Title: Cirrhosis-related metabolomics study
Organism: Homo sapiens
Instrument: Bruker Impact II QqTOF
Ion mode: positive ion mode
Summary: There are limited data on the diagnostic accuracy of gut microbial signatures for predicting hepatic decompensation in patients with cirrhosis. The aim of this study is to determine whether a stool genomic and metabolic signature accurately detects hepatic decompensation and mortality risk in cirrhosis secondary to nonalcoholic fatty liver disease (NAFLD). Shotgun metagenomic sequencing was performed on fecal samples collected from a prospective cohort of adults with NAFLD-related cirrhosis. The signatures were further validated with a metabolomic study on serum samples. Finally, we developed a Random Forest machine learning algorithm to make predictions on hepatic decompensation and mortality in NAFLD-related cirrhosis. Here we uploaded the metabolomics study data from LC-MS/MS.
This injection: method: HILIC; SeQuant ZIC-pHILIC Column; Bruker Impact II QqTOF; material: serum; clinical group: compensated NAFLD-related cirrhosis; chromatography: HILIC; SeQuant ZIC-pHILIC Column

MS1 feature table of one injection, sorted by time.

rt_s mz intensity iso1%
324 795.047 1.5e3 -
324 903.617 1.5e3 -
324 880.006 1.5e3 -
324 867.601 1.4e3 -
324 765.200 1.4e3 121
324 724.004 1.4e3 -
324 897.420 1.4e3 -
324 909.625 1.3e3 -
324 806.892 1.2e3 -
324 871.401 1.2e3 -
324 865.004 1.2e3 -
324 773.538 1.1e3 -
324 844.391 1.1e3 -
324 832.782 1.1e3 -
324 826.074 1.1e3 128
324 702.326 1.1e3 -
327 770.369 2.5e3 50
327 856.592 2.0e3 -
327 833.380 1.9e3 -
327 897.618 1.9e3 -
327 777.874 1.9e3 -
327 777.373 1.8e3 99
327 787.546 1.8e3 -
327 815.565 1.7e3 -
327 844.585 1.7e3 -
327 871.201 1.7e3 -
327 775.036 1.7e3 102
327 743.684 1.7e3 77
327 797.052 1.6e3 86
327 900.420 1.6e3 -
327 850.391 1.5e3 -
327 845.582 1.5e3 -
327 870.802 1.5e3 -
327 856.794 1.5e3 -
327 894.217 1.4e3 -
327 842.184 1.4e3 -
327 760.860 1.4e3 -
327 804.222 1.4e3 146
327 795.436 1.4e3 -
327 850.785 1.4e3 -
327 716.999 1.4e3 91
327 811.726 1.4e3 -
327 746.344 1.4e3 -
327 819.563 1.4e3 -
327 796.887 1.4e3 101
327 798.152 1.4e3 -
327 832.978 1.4e3 -
327 824.173 1.4e3 -
327 915.228 1.3e3 -
327 723.503 1.3e3 114
327 873.805 1.3e3 -
327 830.379 1.3e3 -
327 868.005 1.3e3 -
327 792.049 1.3e3 161
327 748.852 1.3e3 -
327 740.520 1.3e3 104
327 894.425 1.2e3 -
327 929.440 1.2e3 -
327 943.654 1.2e3 -
327 814.401 1.2e3 -
327 826.241 1.2e3 130
327 903.219 1.2e3 -
327 757.701 1.2e3 111
327 795.358 1.2e3 -
327 830.170 1.1e3 -
327 859.797 1.1e3 -
327 719.005 1.1e3 125
327 823.570 1.1e3 117
327 777.210 9.7e2 -
329 719.501 2.6e3 -
329 149.070 2.2e3 -
329 868.597 2.1e3 -
329 755.856 2.0e3 82
329 765.372 2.0e3 85
329 760.697 1.9e3 89
329 882.607 1.9e3 -
329 784.547 1.9e3 79
329 794.551 1.8e3 99
329 741.016 1.8e3 91
329 935.644 1.8e3 -
329 763.031 1.8e3 83
329 767.533 1.8e3 -
329 914.630 1.7e3 -
329 729.008 1.7e3 76
329 874.205 1.7e3 -
329 694.474 1.6e3 -
329 876.804 1.6e3 -
329 750.855 1.6e3 106
329 779.876 1.6e3 94
329 868.397 1.6e3 -
329 891.817 1.6e3 -
329 816.732 1.6e3 -
329 824.371 1.6e3 -
329 728.842 1.6e3 84
329 702.489 1.5e3 -
329 830.572 1.5e3 -
329 724.169 1.5e3 -
329 814.231 1.5e3 91
329 888.810 1.5e3 -
329 868.200 1.5e3 -
329 855.593 1.5e3 -
329 733.679 1.4e3 108
329 894.817 1.4e3 -
329 784.711 1.4e3 113
329 862.398 1.4e3 -
329 726.342 1.4e3 104
329 765.866 1.4e3 -
329 841.577 1.4e3 -
329 774.537 1.4e3 90
329 844.987 1.4e3 -
329 842.584 1.4e3 -
329 874.004 1.4e3 -
329 709.496 1.4e3 -
329 938.648 1.3e3 -
329 885.811 1.3e3 -
329 743.188 1.3e3 162
329 883.009 1.3e3 -
329 871.597 1.3e3 -
329 915.030 1.3e3 -
329 731.178 1.3e3 -
329 828.903 1.3e3 -
329 879.803 1.3e3 -
329 802.551 1.3e3 -
329 716.834 1.2e3 -
329 726.839 1.2e3 -
329 848.182 1.2e3 -
329 729.505 1.2e3 -
329 877.003 1.2e3 -
329 736.014 1.2e3 141
329 704.826 1.1e3 -
329 911.827 1.1e3 -
329 709.332 1.1e3 -
329 799.222 1.0e3 184
329 744.514 1.0e3 -
329 717.349 1.0e3 -
329 735.847 9.4e2 170
332 853.587 2.3e3 -
332 865.595 2.2e3 -
332 859.593 2.1e3 -
332 833.573 2.1e3 -
332 894.618 2.0e3 -
332 882.802 2.0e3 -
332 772.705 2.0e3 75
332 885.611 2.0e3 -
332 811.564 1.9e3 73
332 746.518 1.9e3 -
332 816.564 1.9e3 80
332 748.189 1.8e3 100
332 789.879 1.8e3 69
332 888.611 1.8e3 -
332 767.368 1.8e3 83
332 929.642 1.8e3 -
332 865.399 1.8e3 -
332 880.601 1.7e3 -
332 877.604 1.7e3 -
332 819.068 1.7e3 77
332 906.622 1.7e3 -
332 753.026 1.7e3 109
332 770.203 1.7e3 80
332 768.362 1.7e3 -
332 801.557 1.7e3 76
332 926.643 1.7e3 -
332 859.394 1.6e3 -
332 821.404 1.6e3 91
332 920.638 1.6e3 -
332 862.198 1.6e3 -
332 762.864 1.6e3 110
332 879.606 1.6e3 -
332 874.604 1.6e3 -
332 836.179 1.6e3 -
332 794.714 1.6e3 -
332 865.199 1.5e3 -
332 906.422 1.5e3 -
332 750.688 1.5e3 93
332 802.056 1.5e3 103
332 780.365 1.5e3 -
332 848.583 1.5e3 -
332 738.681 1.5e3 -
332 906.224 1.5e3 -
332 787.715 1.4e3 -
332 923.639 1.4e3 -
332 795.545 1.4e3 -
332 755.363 1.4e3 115
332 877.206 1.4e3 -
332 804.392 1.4e3 128
332 839.385 1.4e3 -
332 870.999 1.4e3 -
332 791.885 1.4e3 140
332 903.025 1.4e3 -
332 799.391 1.4e3 114
332 798.554 1.4e3 -
332 794.390 1.3e3 136
332 809.061 1.3e3 114
332 769.539 1.3e3 139
332 839.580 1.3e3 -
332 806.955 1.3e3 -
332 790.544 1.3e3 -
332 880.202 1.2e3 -
332 911.629 1.2e3 -
332 752.860 1.2e3 134
